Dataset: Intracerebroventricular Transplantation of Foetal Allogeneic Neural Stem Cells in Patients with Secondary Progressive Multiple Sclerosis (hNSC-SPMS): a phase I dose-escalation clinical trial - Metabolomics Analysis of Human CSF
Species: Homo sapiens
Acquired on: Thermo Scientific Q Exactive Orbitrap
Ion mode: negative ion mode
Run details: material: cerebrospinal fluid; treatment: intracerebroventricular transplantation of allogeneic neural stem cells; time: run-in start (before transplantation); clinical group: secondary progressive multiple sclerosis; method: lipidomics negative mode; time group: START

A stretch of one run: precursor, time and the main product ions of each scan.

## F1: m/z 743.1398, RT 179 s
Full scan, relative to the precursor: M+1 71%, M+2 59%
89.0413 70
400.9508 10
469.9951 9
490.9998 100
563.0382 17
565.0168 10
653.0903 31
710.0842 9
714.4483 9
730.3362 9

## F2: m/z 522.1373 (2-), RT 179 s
89.0414 54
282.9951 11
283.9956 17
340.9829 47
341.9832 100
399.9714 17
416.0025 30
431.0346 13
432.0331 55
506.0497 13

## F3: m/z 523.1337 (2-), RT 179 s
89.0414 67
284.9935 11
340.9823 37
341.9832 29
342.9811 100
344.9608 13
400.9686 21
417.0000 32
433.0305 62
507.0504 14

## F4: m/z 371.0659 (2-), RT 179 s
62.0918 5
65.1376 6
82.6899 5
89.0414 100
129.8002 6
149.0089 10
187.5795 7
218.7041 6
223.0286 25
371.0640 9

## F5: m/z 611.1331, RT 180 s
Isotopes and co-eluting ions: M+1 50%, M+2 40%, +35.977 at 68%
89.0413 32
282.9955 13
340.9825 82
374.1679 6
398.9703 8
415.0023 15
431.0329 56
501.1925 7
505.0487 9
521.0832 100

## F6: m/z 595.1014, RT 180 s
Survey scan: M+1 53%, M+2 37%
89.0414 100
149.0079 8
159.9798 7
181.1744 8
357.0115 10
387.7523 8
398.9706 13
402.2856 8
415.0029 65
505.0517 79

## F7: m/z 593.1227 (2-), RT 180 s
53.3516 11
72.5408 12
89.0413 100
91.1781 14
166.2090 14
194.7483 13
340.9804 29
369.1101 15
488.4794 15
593.1240 36

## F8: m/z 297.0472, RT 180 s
74.9897 3
149.0085 70
223.0292 4
226.7953 2
264.9843 39
281.0161 26
282.9955 6
297.0473 100

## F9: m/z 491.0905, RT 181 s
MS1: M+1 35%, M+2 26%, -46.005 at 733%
89.0414 12
268.9424 83
322.6728 13
340.9808 20
342.9627 74
358.9927 67
377.0040 17
401.0426 25
449.0450 100
491.0902 54

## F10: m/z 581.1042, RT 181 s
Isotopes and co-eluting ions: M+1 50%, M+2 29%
89.0415 37
282.9950 18
340.9826 80
342.9655 8
398.9722 9
415.0024 19
431.0321 38
449.0431 7
491.0020 32
521.0835 100

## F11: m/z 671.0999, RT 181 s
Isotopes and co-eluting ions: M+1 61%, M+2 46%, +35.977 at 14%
89.0414 2
490.9997 100

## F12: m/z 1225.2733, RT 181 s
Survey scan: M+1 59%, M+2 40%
89.0414 12
340.9823 20
415.0005 9
431.0313 12
432.0287 11
521.0835 100
522.0826 53
523.0817 51
1117.5471 9
1131.5806 9

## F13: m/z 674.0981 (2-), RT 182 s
61.9869 100
101.2279 3
128.4424 3
236.1186 3
331.3276 3
491.9999 11
492.9984 17
493.9976 36
572.5631 4
590.2257 3

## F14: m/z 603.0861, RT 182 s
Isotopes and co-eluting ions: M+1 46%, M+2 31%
57.0866 38
87.9596 38
89.0411 38
214.1096 39
322.7957 40
340.9836 100
521.0843 100
559.5818 41

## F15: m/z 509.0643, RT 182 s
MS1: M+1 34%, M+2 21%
228.8183 15
245.1100 16
268.9444 46
342.9614 45
358.9946 29
403.7579 16
449.0442 100

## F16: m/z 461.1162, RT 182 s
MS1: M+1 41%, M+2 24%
89.0414 86
264.9851 4
281.0161 30
282.9944 7
339.0025 14
355.0358 8
371.0660 100
375.0227 3
445.0850 8
461.1160 4

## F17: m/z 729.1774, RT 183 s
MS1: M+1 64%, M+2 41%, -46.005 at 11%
58.9402 17
91.0207 58
91.0507 21
128.1274 23
149.0084 49
165.0401 100
208.1080 23
223.0272 42
539.3690 24

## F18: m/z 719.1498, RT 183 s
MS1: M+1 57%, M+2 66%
199.1689 95
238.7411 93
257.0694 93
305.8730 88
625.1755 100

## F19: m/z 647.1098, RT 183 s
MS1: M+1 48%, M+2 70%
53.9319 10
89.0414 13
340.9827 49
414.9974 24
431.0307 26
521.0822 100
562.1891 14

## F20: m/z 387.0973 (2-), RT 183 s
74.9892 8
91.0209 4
92.9999 9
149.0085 100
165.0399 96

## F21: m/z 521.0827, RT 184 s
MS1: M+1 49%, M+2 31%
89.0414 44
282.9951 20
340.9412 5
340.9825 100
342.9622 11
398.9702 17
415.0014 21
431.0326 40
505.0551 7
521.0833 62

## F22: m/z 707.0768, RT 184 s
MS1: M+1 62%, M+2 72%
105.9135 4
107.0135 5
348.9880 6
373.1887 5
389.6712 5
442.7515 5
490.9997 100
667.6546 6

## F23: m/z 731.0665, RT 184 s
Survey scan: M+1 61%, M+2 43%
64.0367 49
71.1022 44
165.0402 100
339.7360 58
359.8966 66
659.0328 66

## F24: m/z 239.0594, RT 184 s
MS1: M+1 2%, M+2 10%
74.9893 2
91.0207 10
92.9998 2
223.0280 100

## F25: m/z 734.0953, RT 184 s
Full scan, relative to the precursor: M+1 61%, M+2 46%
59.9544 6
61.9869 100
190.1073 10
305.0349 8
479.1523 11

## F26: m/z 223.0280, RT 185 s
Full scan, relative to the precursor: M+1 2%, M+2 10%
59.9657 1
74.9893 5
92.9999 3
149.0086 4
206.9961 2
223.0280 100

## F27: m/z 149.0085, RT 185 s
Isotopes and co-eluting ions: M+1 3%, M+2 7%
59.9659 1
74.9893 6
93.0000 7
149.0085 100

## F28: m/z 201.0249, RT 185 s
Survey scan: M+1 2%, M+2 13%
59.0124 100
157.0346 6
159.0138 6
201.0251 11

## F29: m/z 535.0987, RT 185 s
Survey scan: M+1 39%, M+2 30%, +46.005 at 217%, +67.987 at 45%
89.0413 100
305.3683 13
340.9843 19
355.0349 16
390.0500 15
535.0984 22

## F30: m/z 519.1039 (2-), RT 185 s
51.2593 7
71.4441 7
88.2239 7
89.0414 97
95.3823 9
105.8340 9
117.4770 9
118.6853 7
153.4023 7
357.0138 100

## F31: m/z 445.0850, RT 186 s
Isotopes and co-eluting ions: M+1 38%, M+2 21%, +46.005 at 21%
89.0414 100
94.0456 3
282.9959 12
339.0034 5
355.0352 36
357.0164 8
371.7028 3
388.3839 3
445.0836 41

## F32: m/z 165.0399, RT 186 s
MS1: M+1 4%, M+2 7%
74.9893 6
91.0207 4
93.0000 6
149.0085 100
165.0399 16

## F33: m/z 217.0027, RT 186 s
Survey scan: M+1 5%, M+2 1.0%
59.0124 100
132.9809 3
174.9915 45
192.1455 3
217.0031 16

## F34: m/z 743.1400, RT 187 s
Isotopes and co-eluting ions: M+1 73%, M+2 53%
69.9120 5
89.0414 88
187.8329 8
491.0006 100
563.0395 19
653.0923 31
655.7836 7
714.5233 9

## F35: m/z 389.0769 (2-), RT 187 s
59.0124 65
63.5322 8
76.6216 8
149.0078 9
165.0405 10
167.0227 8
208.9761 37
266.9629 13
282.9953 55
299.0262 100

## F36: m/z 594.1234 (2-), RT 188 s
64.8022 8
66.6133 8
89.0414 100
221.1564 9
241.0358 11
341.9832 14
416.0034 14
472.3055 9
492.8073 10
594.1252 35

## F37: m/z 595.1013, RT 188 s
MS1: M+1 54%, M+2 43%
89.0414 74
223.0279 8
340.9816 5
342.9646 5
357.0159 7
398.9709 9
415.0017 80
415.0538 7
505.0519 100
523.0628 12

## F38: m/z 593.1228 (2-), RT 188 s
89.0414 100
106.0138 5
156.4084 5
163.0609 8
251.1460 5
340.9833 26
398.9689 5
415.0007 6
518.6512 5
593.1245 45

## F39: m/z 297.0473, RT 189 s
134.9196 5
149.0086 80
151.9229 5
230.0932 5
264.9847 39
281.0143 24
282.9955 7
297.0473 100

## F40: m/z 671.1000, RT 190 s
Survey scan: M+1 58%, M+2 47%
490.9997 100

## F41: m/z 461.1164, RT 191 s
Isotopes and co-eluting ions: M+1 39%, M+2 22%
89.0414 86
223.0272 3
264.9847 3
281.0157 32
282.9951 7
339.0032 17
355.0361 8
371.0660 100
445.0852 10
461.1156 3

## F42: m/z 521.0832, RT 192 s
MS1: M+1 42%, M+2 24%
59.0124 22
89.0414 95
227.9940 22
282.9952 29
340.9805 100
342.9658 24
371.0647 59
415.0006 28
431.0330 67
521.0854 80

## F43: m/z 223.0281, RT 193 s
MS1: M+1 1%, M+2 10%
74.9893 5
92.9999 3
149.0083 4
194.9814 1
206.9960 2
223.0280 100

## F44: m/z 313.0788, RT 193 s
59.9659 2
74.9893 11
91.0207 100
93.0000 14
223.0281 3
297.0463 3

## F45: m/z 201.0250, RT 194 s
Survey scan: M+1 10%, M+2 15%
59.0124 100
157.0350 4
159.0138 6
201.0249 12

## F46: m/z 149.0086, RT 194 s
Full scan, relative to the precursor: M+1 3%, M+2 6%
62.9202 1
65.9972 2
74.9893 5
82.0550 2
92.9999 6
149.0085 100

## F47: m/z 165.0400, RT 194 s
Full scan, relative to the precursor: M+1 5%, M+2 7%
74.9892 5
91.0207 4
93.0000 7
149.0085 100
165.0400 15

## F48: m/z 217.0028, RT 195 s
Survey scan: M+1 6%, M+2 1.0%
59.0124 100
132.9811 3
174.9917 42
217.0023 17

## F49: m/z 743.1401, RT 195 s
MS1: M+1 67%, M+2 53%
80.0354 4
89.0414 89
163.0604 6
202.8357 5
340.9807 7
490.9994 100
563.0380 19
653.0901 30
667.1091 5
718.7042 5

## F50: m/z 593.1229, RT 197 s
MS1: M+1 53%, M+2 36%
89.0414 100
163.0609 5
221.0488 3
223.0280 3
302.2937 3
340.9836 22
413.0231 8
415.0021 8
431.0322 8
593.1234 39

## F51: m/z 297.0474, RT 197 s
95.8857 11
126.8281 10
149.0079 79
184.0388 12
201.9659 12
238.2969 11
264.9839 59
281.0168 19
297.0464 100

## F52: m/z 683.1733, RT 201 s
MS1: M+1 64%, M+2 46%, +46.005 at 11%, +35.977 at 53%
52.9969 21
83.0122 25
89.0414 100
107.9880 26
281.9665 31
308.8524 28
426.2230 27
501.3726 29
593.1231 71

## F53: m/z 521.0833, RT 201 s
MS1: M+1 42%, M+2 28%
59.0123 44
62.0062 28
89.0415 100
223.1024 39
252.0956 35
340.9830 84
371.0653 93
431.0340 57

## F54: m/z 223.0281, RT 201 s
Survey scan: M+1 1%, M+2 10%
74.9894 4
92.9998 3
149.0085 3
180.9653 1
206.9967 2
223.0280 100

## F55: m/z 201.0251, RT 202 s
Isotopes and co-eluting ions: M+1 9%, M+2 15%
59.0124 100
157.0346 5
159.0142 6
201.0249 11

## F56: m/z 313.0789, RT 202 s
59.9659 2
74.9894 12
91.0207 100
93.0001 15
223.0290 3
297.0497 2

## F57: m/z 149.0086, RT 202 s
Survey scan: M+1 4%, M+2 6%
54.0336 2
65.0131 3
65.9970 3
74.9892 7
85.8787 3
92.9999 8
149.0085 100

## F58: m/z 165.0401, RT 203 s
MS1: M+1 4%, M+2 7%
74.9893 5
91.0207 4
93.0000 7
149.0085 100
165.0399 14

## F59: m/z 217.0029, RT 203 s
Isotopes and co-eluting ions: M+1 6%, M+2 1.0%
59.0124 100
132.9808 4
174.9916 41
217.0025 16

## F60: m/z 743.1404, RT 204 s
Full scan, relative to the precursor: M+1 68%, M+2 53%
53.9458 17
73.9587 20
89.0414 82
149.0479 21
233.8495 24
234.8936 24
491.0026 100
492.4865 25
653.0895 50

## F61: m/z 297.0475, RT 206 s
51.9918 12
53.0109 10
71.9431 12
105.9432 12
148.0453 11
149.0084 78
222.9369 14
264.9853 40
281.0153 36
297.0477 100

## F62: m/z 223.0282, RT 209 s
59.0123 1
74.9893 3
92.9998 3
149.0083 4
194.9818 1
206.9964 2
223.0279 100

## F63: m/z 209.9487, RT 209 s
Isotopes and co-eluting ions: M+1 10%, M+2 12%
55.8698 3
60.0932 3
61.3452 3
61.9869 100
66.5345 3
68.6141 3
89.4778 3
98.2954 3
187.2648 3
209.9484 40

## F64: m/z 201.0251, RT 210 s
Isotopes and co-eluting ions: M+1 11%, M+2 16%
59.0124 100
157.0348 4
159.0141 6
201.0250 11

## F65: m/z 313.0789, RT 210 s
74.9892 13
91.0207 100
92.9998 13
223.0291 4
250.1408 2
274.7558 2

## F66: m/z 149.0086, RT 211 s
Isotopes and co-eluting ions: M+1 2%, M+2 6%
65.0129 2
65.9972 2
74.9892 7
92.9999 7
149.0085 100

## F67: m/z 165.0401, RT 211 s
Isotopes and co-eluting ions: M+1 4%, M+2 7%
74.9892 5
91.0206 4
92.9999 7
149.0085 100
165.0399 17

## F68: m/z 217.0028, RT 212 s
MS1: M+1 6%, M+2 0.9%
59.0124 100
132.9808 3
174.9916 39
217.0026 15

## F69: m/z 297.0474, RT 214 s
91.0392 11
149.0083 54
264.9854 29
275.0933 13
297.0463 100

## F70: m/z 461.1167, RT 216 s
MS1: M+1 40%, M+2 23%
89.0414 73
223.0280 3
264.9831 3
281.0155 25
282.9954 6
339.0032 14
355.0345 7
371.0660 100
445.0878 9
461.1175 7

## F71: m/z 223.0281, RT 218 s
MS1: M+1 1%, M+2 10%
74.9892 3
92.9999 3
149.0086 3
206.9962 2
223.0279 100

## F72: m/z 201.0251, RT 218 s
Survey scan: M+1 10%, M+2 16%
59.0124 100
157.0347 5
159.0138 6
201.0249 13

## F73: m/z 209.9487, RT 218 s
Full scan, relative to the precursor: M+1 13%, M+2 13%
61.9869 100
209.9486 37

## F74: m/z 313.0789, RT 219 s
74.9893 9
91.0206 100
92.9999 8
223.0283 5

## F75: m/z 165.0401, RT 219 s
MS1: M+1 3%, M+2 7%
74.9892 5
91.0205 6
93.0000 8
149.0085 100
165.0399 15

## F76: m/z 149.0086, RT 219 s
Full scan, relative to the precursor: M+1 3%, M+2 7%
65.0129 6
65.9971 5
74.9896 5
81.9433 3
92.9997 8
101.0769 2
108.0678 3
149.0085 100

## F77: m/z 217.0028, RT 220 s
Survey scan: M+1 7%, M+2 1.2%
59.0124 100
132.9807 4
174.9916 45
217.0029 17

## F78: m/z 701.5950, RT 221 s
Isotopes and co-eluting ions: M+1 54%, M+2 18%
59.0124 100
168.0989 18
189.9170 19
192.1986 19
238.0121 18
387.2761 34
585.5652 21
625.5498 26
641.5762 52

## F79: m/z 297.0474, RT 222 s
78.0982 17
149.0082 99
162.0728 17
263.7501 23
264.9847 52
281.0170 24
297.0464 100

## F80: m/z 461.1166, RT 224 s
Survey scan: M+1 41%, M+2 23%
89.0414 86
264.9862 3
281.0158 27
282.9964 7
339.0039 14
355.0367 7
357.0148 2
371.0659 100
389.0136 2
445.0855 11

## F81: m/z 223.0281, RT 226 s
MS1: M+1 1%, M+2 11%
59.0123 1
61.9869 1
74.9893 4
92.9999 4
149.0084 4
206.9971 3
223.0279 100

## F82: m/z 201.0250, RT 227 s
59.0124 100
157.0347 5
159.0139 6
201.0245 10

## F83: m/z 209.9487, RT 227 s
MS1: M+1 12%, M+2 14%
61.9869 100
209.9486 33

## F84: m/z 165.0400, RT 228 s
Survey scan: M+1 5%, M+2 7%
74.9892 5
91.0207 4
92.9998 6
149.0085 100
165.0399 16

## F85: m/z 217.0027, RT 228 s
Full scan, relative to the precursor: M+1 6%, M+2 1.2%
59.0124 100
132.9811 4
174.9915 38
217.0025 15

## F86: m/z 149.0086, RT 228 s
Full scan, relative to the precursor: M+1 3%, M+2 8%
64.0050 3
74.9895 7
92.9999 7
95.9902 3
104.9389 3
149.0086 100

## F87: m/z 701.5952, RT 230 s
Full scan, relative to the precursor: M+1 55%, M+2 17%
59.0098 17
59.0123 100
61.8910 21
194.7977 19
204.0614 24
364.2784 22
387.2760 31
504.3428 24
641.5740 89

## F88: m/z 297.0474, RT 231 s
149.0089 49
244.2973 19
245.1396 20
264.9850 56
281.0153 20
297.0471 100

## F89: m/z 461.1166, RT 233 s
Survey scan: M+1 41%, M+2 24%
89.0414 89
260.7928 3
264.9844 5
281.0163 25
282.9952 9
339.0031 17
355.0354 7
371.0660 100
445.0850 10
461.1178 4

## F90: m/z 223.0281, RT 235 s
59.0123 1
61.9868 1
74.9893 4
92.9999 4
149.0085 3
206.9966 3
223.0279 100

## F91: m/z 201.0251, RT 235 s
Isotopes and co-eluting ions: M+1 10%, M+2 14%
59.0124 100
157.0350 4
159.0136 7
201.0249 12

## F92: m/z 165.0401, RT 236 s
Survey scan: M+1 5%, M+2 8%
74.9891 5
91.0205 3
93.0000 6
149.0085 100
165.0399 14

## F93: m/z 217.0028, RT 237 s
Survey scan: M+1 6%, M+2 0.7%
59.0124 100
132.9808 5
174.9916 44
217.0026 17

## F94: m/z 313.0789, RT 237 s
74.9894 14
90.0242 3
91.0207 100
93.0000 14
223.0289 7
297.0496 4

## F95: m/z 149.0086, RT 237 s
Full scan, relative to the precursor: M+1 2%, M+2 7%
52.9077 3
62.0053 3
65.0131 7
65.9970 7
69.9531 4
74.9893 3
93.0000 13
149.0085 100

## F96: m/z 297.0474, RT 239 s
66.0120 29
95.9326 34
149.0088 93
264.9845 54
281.0170 47
288.1173 31
297.0479 100

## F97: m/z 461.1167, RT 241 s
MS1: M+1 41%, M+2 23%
89.0414 86
264.9829 4
281.0157 27
282.9951 10
299.2380 3
339.0039 15
355.0346 8
357.0146 3
371.0662 100
445.0843 9

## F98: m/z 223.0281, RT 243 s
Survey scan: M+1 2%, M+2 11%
59.0124 1
61.9869 1
74.9894 4
93.0000 4
149.0084 4
194.9805 1
206.9961 2
223.0280 100

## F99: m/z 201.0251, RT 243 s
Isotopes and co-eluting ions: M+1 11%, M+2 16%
59.0124 100
157.0345 5
159.0139 6
201.0249 12

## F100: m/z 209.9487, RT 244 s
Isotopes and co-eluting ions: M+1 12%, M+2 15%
61.9869 100
209.9486 31
